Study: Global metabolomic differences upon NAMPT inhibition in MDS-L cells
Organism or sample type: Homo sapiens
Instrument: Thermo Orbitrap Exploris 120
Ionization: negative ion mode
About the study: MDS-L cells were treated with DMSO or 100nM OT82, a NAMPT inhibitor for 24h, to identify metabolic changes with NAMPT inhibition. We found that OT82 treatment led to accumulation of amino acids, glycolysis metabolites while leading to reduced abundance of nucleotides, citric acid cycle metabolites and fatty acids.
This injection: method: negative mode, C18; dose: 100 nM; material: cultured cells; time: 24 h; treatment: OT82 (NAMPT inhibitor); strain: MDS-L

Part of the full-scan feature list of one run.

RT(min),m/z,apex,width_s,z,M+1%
1.77,413.145,3.0e4,2,-,-
1.77,174.955,1.5e5,9,-,-
1.77,207.012,1.3e5,1,-,-
1.77,187.008,1.0e5,2,-,-
1.77,182.010,7.0e4,1,-,-
1.77,325.129,5.5e4,3,-,-
1.77,327.109,3.2e4,3,-,-
1.77,369.119,2.9e4,2,-,-
1.78,201.025,1.7e5,8,-,-
1.78,371.059,1.0e5,1,-,-
1.78,231.124,7.8e4,3,-,-
1.78,256.155,6.5e4,1,-,-
1.78,385.150,5.3e4,4,-,-
1.78,171.048,5.3e4,4,-,-
1.78,183.005,4.7e4,1,-,-
1.78,427.161,4.0e4,2,-,-
1.78,397.150,3.6e4,3,-,-
1.78,383.135,2.9e4,2,-,-
1.78,143.108,2.8e4,13,-,-
1.78,401.079,3.2e5,1,-,-
1.78,159.103,3.1e5,1,-,-
1.78,403.197,3.0e5,1,1,21
1.78,287.150,2.7e5,2,-,-
1.78,157.087,1.8e5,2,-,-
1.78,165.056,1.5e5,2,-,-
1.78,285.182,1.5e5,1,-,-
1.78,255.124,1.4e5,4,-,-
1.78,433.017,1.3e5,1,-,-
1.78,217.108,1.2e5,3,-,-
1.78,365.118,9.2e4,1,-,-
1.78,399.166,6.3e4,3,-,-
1.78,427.197,5.8e4,5,-,-
1.78,443.193,5.6e4,2,-,-
1.78,191.056,4.6e4,4,-,-
1.78,517.229,4.3e4,1,-,-
1.78,111.009,4.3e4,22,-,-
1.78,207.066,4.0e4,1,-,-
1.78,455.192,4.0e4,2,-,-
1.78,193.049,3.9e4,2,-,-
1.78,499.219,3.6e4,2,-,-
